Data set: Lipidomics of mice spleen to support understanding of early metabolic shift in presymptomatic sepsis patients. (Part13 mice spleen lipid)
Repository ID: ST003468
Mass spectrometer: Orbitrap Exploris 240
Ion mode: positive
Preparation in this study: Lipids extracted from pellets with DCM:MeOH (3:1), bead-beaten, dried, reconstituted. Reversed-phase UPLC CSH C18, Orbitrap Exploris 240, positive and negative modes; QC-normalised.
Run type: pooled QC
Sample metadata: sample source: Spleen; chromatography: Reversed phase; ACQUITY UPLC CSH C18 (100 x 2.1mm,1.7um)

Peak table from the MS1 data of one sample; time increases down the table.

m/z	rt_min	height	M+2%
221.170	0.55	3.3e6	-
521.335	0.55	3.0e6	-
241.215	0.55	2.2e6	-
441.332	0.55	1.1e6	-
219.712	0.55	8.7e5	-
315.204	0.55	8.1e5	-
406.785	0.55	8.0e5	-
768.536	0.56	2.7e6	-
362.759	0.56	2.6e6	-
204.123	0.56	1.9e6	-
256.850	0.56	1.1e6	-
469.363	0.56	8.8e5	-
258.110	0.56	7.6e5	-
239.248	0.56	7.1e5	-
322.212	0.56	4.7e5	-
302.196	0.57	3.5e6	-
346.222	0.57	2.7e6	-
476.306	0.57	1.9e6	-
585.375	0.57	1.8e6	-
520.333	0.57	1.7e6	-
608.385	0.57	1.5e6	-
564.359	0.57	1.4e6	-
246.206	0.57	1.2e6	-
629.401	0.57	1.0e6	-
293.191	0.57	9.7e5	-
652.411	0.57	9.0e5	-
696.437	0.57	6.0e5	-
272.186	0.58	5.8e6	-
432.280	0.58	1.8e6	-
360.238	0.58	1.6e6	-
388.254	0.58	1.5e6	-
216.196	0.58	1.3e6	-
239.149	0.58	1.0e6	-
283.175	0.58	1.0e6	-
344.228	0.58	9.2e5	-
327.201	0.58	6.5e5	-
456.793	0.58	6.5e5	-
230.175	0.59	5.4e6	-
526.361	0.59	5.2e6	-
309.127	0.59	2.8e6	-
244.227	0.59	2.7e6	-
351.243	0.59	1.8e6	-
555.364	0.59	1.7e6	-
330.227	0.59	1.3e6	-
504.348	0.59	7.0e5	-
435.281	0.59	7.0e5	-
460.254	0.60	3.2e6	-
416.228	0.60	2.3e6	-
213.138	0.60	2.0e6	-
248.222	0.60	1.8e6	-
347.204	0.60	1.6e6	-
279.116	0.60	1.1e6	-
203.086	0.61	5.0e6	-
882.568	0.61	4.4e6	-
240.080	0.61	2.5e6	-
419.775	0.61	1.8e6	-
325.222	0.61	1.7e6	-
367.168	0.61	1.7e6	-
576.369	0.61	8.8e5	-
227.450	0.63	8.8e5	-
743.432	0.63	8.6e5	-
389.254	0.64	2.0e6	-
327.066	0.64	1.6e6	-
513.808	0.64	7.3e5	-
388.242	0.64	5.5e5	-
857.464	0.64	5.2e5	-
367.269	0.65	2.3e6	-
224.084	0.65	2.0e6	-
219.174	0.65	1.7e6	-
236.024	0.65	1.5e6	-
309.227	0.65	1.3e6	-
445.970	0.65	1.1e6	-
641.437	0.65	6.1e5	-
221.074	0.66	6.0e6	-
251.185	0.66	8.5e5	-
357.215	0.67	2.7e6	-
483.647	0.67	1.9e6	-
375.210	0.67	1.8e6	-
724.966	0.67	1.7e6	-
292.263	0.67	1.1e6	-
442.337	0.67	1.0e6	-
429.220	0.67	8.2e5	-
247.144	0.67	6.2e5	-
429.191	0.67	5.7e5	-
267.149	0.67	4.9e5	-
282.996	0.67	4.8e5	-
344.207	0.68	3.6e6	-
667.950	0.68	1.7e6	-
399.070	0.68	1.3e6	-
219.712	0.68	1.0e6	-
401.068	0.68	8.6e5	-
712.411	0.68	5.3e5	-
300.181	0.68	5.3e5	-
235.090	0.68	5.0e5	-
445.636	0.69	1.7e6	-
498.804	0.70	2.3e6	-
996.601	0.70	1.1e6	-
439.101	0.71	2.2e6	49
627.385	0.71	1.1e6	-
310.026	0.71	1.0e6	-
228.196	0.71	7.0e5	-
267.001	0.72	6.8e6	-
268.999	0.72	2.7e6	-
299.062	0.72	2.0e6	-
206.077	0.72	1.3e6	-
613.351	0.72	5.9e5	-
477.380	0.73	2.9e6	-
297.105	0.73	2.0e6	-
308.027	0.73	1.8e6	-
421.317	0.73	1.5e6	-
463.364	0.73	1.4e6	-
619.283	0.74	5.3e6	-
219.095	0.74	4.8e6	-
446.253	0.74	4.1e6	-
587.312	0.74	2.4e6	-
297.133	0.74	1.8e6	-
547.280	0.74	1.8e6	-
277.107	0.74	1.6e6	-
483.248	0.74	1.5e6	-
502.316	0.76	6.3e6	-
203.086	0.76	5.3e6	-
867.371	0.76	5.1e6	-
516.332	0.76	4.3e6	-
223.064	0.76	3.2e6	-
851.398	0.76	2.5e6	-
703.395	0.76	1.9e6	-
279.123	0.76	1.8e6	-
514.297	0.76	1.6e6	-
325.026	0.76	1.4e6	-
441.208	0.76	1.4e6	-
341.089	0.76	1.3e6	-
227.451	0.76	1.2e6	-
500.301	0.76	1.2e6	-
540.363	0.76	1.0e6	-
910.492	0.76	9.8e5	-
513.301	0.76	6.6e5	-
473.264	0.77	2.1e6	-
664.323	0.77	2.1e6	-
289.191	0.77	1.8e6	-
680.292	0.77	1.5e6	-
640.894	0.77	1.2e6	-
472.290	0.77	1.2e6	-
431.206	0.77	7.2e5	-
736.354	0.78	4.0e6	-
208.072	0.78	2.1e6	-
585.338	0.78	1.4e6	-
602.333	0.78	1.0e6	-
530.311	0.79	1.4e6	-
458.289	0.79	1.3e6	-
516.296	0.79	1.1e6	-
367.105	0.79	1.1e6	-
443.207	0.79	8.6e5	-
385.201	0.79	7.0e5	-
540.029	0.80	7.6e5	-
457.222	0.80	6.6e5	-
540.697	0.80	5.5e5	-
413.073	0.81	8.8e5	-
357.023	0.81	6.2e5	-
388.394	0.81	5.3e5	-
997.604	0.81	5.3e5	-
483.981	0.81	5.2e5	-
390.219	0.82	4.6e6	-
219.187	0.82	1.9e6	-
436.149	0.82	1.3e6	-
295.101	0.82	1.3e6	-
429.227	0.82	8.2e5	-
429.047	0.82	6.2e5	24
373.081	0.83	1.5e6	19
578.040	0.83	8.1e5	-
335.133	0.84	8.7e5	-
472.307	0.85	1.2e6	-
253.180	0.85	6.1e5	-
399.217	0.85	5.7e5	-
307.033	0.86	6.4e5	-
470.290	0.87	4.2e6	-
288.290	0.87	1.3e6	-
452.322	0.87	1.3e6	-
533.286	0.87	9.6e5	-
792.568	0.87	8.5e5	14
866.556	0.87	6.7e5	-
460.197	0.87	6.3e5	-
283.126	0.87	5.3e5	-
477.223	0.87	5.1e5	-
297.082	0.89	5.3e6	-
299.062	0.89	3.8e6	13
225.043	0.89	2.4e6	-
224.063	0.89	2.1e6	-
567.364	0.89	1.8e6	-
225.060	0.89	1.6e6	-
748.542	0.89	1.5e6	10
281.051	0.89	1.2e6	-
298.082	0.89	1.2e6	-
414.227	0.89	1.1e6	-
399.045	0.89	8.4e5	-
339.152	0.89	8.3e5	-
578.374	0.89	8.2e5	-
337.075	0.89	8.0e5	18
315.093	0.89	7.2e5	-
299.078	0.89	7.2e5	-
227.022	0.89	7.0e5	-
248.059	0.89	5.6e5	-
506.267	0.90	4.7e6	32
433.178	0.90	4.2e6	30
704.516	0.90	1.9e6	14
640.393	0.90	1.2e6	-
516.332	0.90	9.7e5	-
450.204	0.90	9.5e5	28
478.236	0.90	9.1e5	37
331.217	0.90	4.9e5	-
266.150	0.91	4.4e6	-
210.087	0.91	4.1e6	-
660.489	0.91	2.3e6	10
265.079	0.91	6.4e5	-
616.463	0.92	2.9e6	7
478.322	0.92	5.7e5	-
572.437	0.94	3.0e6	6
350.173	0.94	7.8e5	36
528.411	0.95	3.0e6	6
850.609	0.96	5.6e5	-
484.384	0.97	2.7e6	4
806.584	0.97	8.7e5	12
492.346	0.97	5.5e5	-
440.358	0.98	2.5e6	4
302.305	0.98	8.8e5	-
470.332	0.98	8.4e5	-
762.557	0.99	1.6e6	11
447.099	0.99	1.1e6	-
503.114	0.99	1.0e6	13
718.531	1.01	2.2e6	12
396.332	1.01	2.0e6	-
429.089	1.01	1.1e6	19
372.311	1.01	1.0e6	-
878.605	1.01	9.4e5	14
448.319	1.01	6.5e5	-
379.305	1.01	5.4e5	-
511.168	1.01	5.1e5	-
494.324	1.02	3.4e6	5
674.505	1.02	3.0e6	9
834.578	1.02	2.0e6	14
442.295	1.02	1.4e6	-
305.168	1.02	5.8e5	-
425.775	1.02	5.7e5	-
369.206	1.02	5.3e5	-
620.358	1.02	4.9e5	-
790.552	1.03	3.2e6	11
335.279	1.03	1.3e6	-
781.982	1.03	7.4e5	-
352.306	1.03	6.7e5	-
293.211	1.03	5.7e5	-
633.351	1.03	5.7e5	31
630.479	1.04	3.1e6	9
850.543	1.04	1.4e6	-
526.293	1.05	5.3e6	-
746.526	1.05	5.2e6	11
586.453	1.05	3.6e6	6
357.049	1.05	1.7e6	-
510.168	1.05	1.3e6	-
566.322	1.05	1.0e6	-
416.337	1.05	8.4e5	-
277.216	1.05	8.2e5	-
355.203	1.05	7.5e5	-
395.277	1.05	7.0e5	-
487.092	1.05	6.6e5	-
359.029	1.05	5.9e5	-
398.326	1.05	5.5e5	-
702.500	1.06	6.3e6	10
542.426	1.07	3.7e6	-
209.012	1.07	8.2e5	-
227.022	1.08	6.6e6	-
248.059	1.08	6.2e6	-
282.050	1.08	5.3e6	-
207.032	1.08	4.2e6	-
226.042	1.08	3.3e6	-
283.047	1.08	2.9e6	-
406.138	1.08	2.8e6	18
283.030	1.08	2.7e6	-
227.040	1.08	2.3e6	-
322.078	1.08	2.3e6	-
341.108	1.08	2.2e6	-
203.086	1.08	1.8e6	-
229.001	1.08	1.5e6	-
393.105	1.08	1.4e6	-
448.185	1.08	1.1e6	-
473.064	1.08	1.0e6	-
229.019	1.08	7.6e5	-
228.022	1.08	7.5e5	-
252.017	1.08	7.1e5	-
521.657	1.08	6.7e5	-
397.098	1.08	6.2e5	-
339.093	1.08	6.0e5	-
542.321	1.08	5.8e5	-
249.058	1.08	5.8e5	-
227.451	1.08	5.7e5	-
303.055	1.08	5.6e5	-
250.056	1.08	5.6e5	-
209.030	1.08	5.3e5	-
335.133	1.08	4.9e5	-
498.400	1.09	4.0e6	-
570.356	1.09	2.5e6	-
448.342	1.09	2.4e6	-
554.288	1.09	2.4e6	-
250.038	1.09	2.3e6	-
443.236	1.09	1.5e6	-
572.335	1.09	8.9e5	-
209.102	1.09	7.2e5	-
375.095	1.09	6.2e5	-
874.093	1.09	5.5e5	-
478.176	1.09	5.4e5	-
620.359	1.10	1.7e6	-
403.248	1.10	7.7e5	-
267.036	1.10	5.8e5	-
454.374	1.11	3.2e6	-
564.296	1.11	1.2e6	-
420.154	1.11	8.6e5	-
776.573	1.11	6.7e5	-
592.327	1.11	5.3e5	-
353.188	1.11	5.1e5	-
732.547	1.12	8.6e5	-
316.321	1.12	6.2e5	-
442.353	1.12	5.7e5	-
526.395	1.14	5.9e6	5
410.348	1.14	2.5e6	-
424.342	1.14	2.5e6	-
478.293	1.14	1.1e6	-
688.521	1.14	1.1e6	-
528.309	1.14	9.6e5	-
291.253	1.14	7.0e5	-
393.321	1.14	6.3e5	-
672.766	1.14	5.6e5	-
530.288	1.15	4.2e6	-
482.369	1.16	2.9e6	-
644.494	1.16	1.2e6	-
349.295	1.17	1.7e6	-
366.321	1.17	8.8e5	-
482.324	1.17	4.8e5	-
546.356	1.18	4.0e6	5
438.343	1.18	1.6e6	-
400.415	1.18	1.3e6	-
600.468	1.18	1.2e6	7
355.284	1.18	1.1e6	-
471.060	1.18	5.8e5	-
305.269	1.19	7.8e5	-
556.304	1.19	5.7e5	-
539.128	1.20	6.1e5	30
556.442	1.21	1.2e6	6
449.079	1.21	4.9e5	21
512.416	1.23	1.2e6	5
561.111	1.23	5.3e5	-
282.279	1.25	2.8e6	-
521.118	1.25	1.7e6	29
300.290	1.25	1.7e6	-
585.187	1.25	7.8e5	-
586.185	1.25	5.1e5	-
556.155	1.26	8.0e5	-
468.389	1.27	1.1e6	-
732.547	1.28	7.0e5	-
424.363	1.29	9.7e5	-
341.248	1.29	5.6e5	-
284.331	1.30	2.7e6	-
548.386	1.30	1.0e6	9
688.521	1.30	9.8e5	-
475.297	1.30	5.2e5	13
492.324	1.30	4.8e5	-
572.371	1.31	3.0e6	6
658.510	1.31	4.8e5	-
644.495	1.33	1.6e6	10
539.128	1.33	6.7e5	-
614.484	1.33	5.6e5	-
293.247	1.33	5.0e5	-
363.310	1.34	6.0e5	-
600.468	1.35	2.1e6	7
447.099	1.35	1.8e6	24
482.136	1.35	1.7e6	30
584.187	1.35	1.4e6	-
518.322	1.35	9.5e5	-
510.168	1.35	8.0e5	-
586.185	1.35	5.3e5	-
302.305	1.37	7.4e5	-
285.221	1.37	7.1e5	-
570.458	1.37	6.1e5	-
317.248	1.38	3.2e6	-
530.324	1.38	1.6e6	-
309.242	1.38	1.5e6	-
357.240	1.38	9.6e5	-
357.049	1.38	6.7e5	-
594.376	1.38	5.0e5	-
476.373	1.38	4.9e5	-
556.442	1.39	2.9e6	-
466.105	1.39	2.8e6	-
494.137	1.39	2.7e6	-
487.035	1.39	1.7e6	-
468.103	1.39	7.5e5	-
426.358	1.40	6.6e6	-
415.037	1.40	1.7e6	-
512.416	1.41	3.4e6	-
270.315	1.41	1.5e6	-
503.084	1.42	5.8e6	-
250.038	1.42	3.9e6	-
454.293	1.42	1.9e6	-
207.032	1.43	6.2e6	-
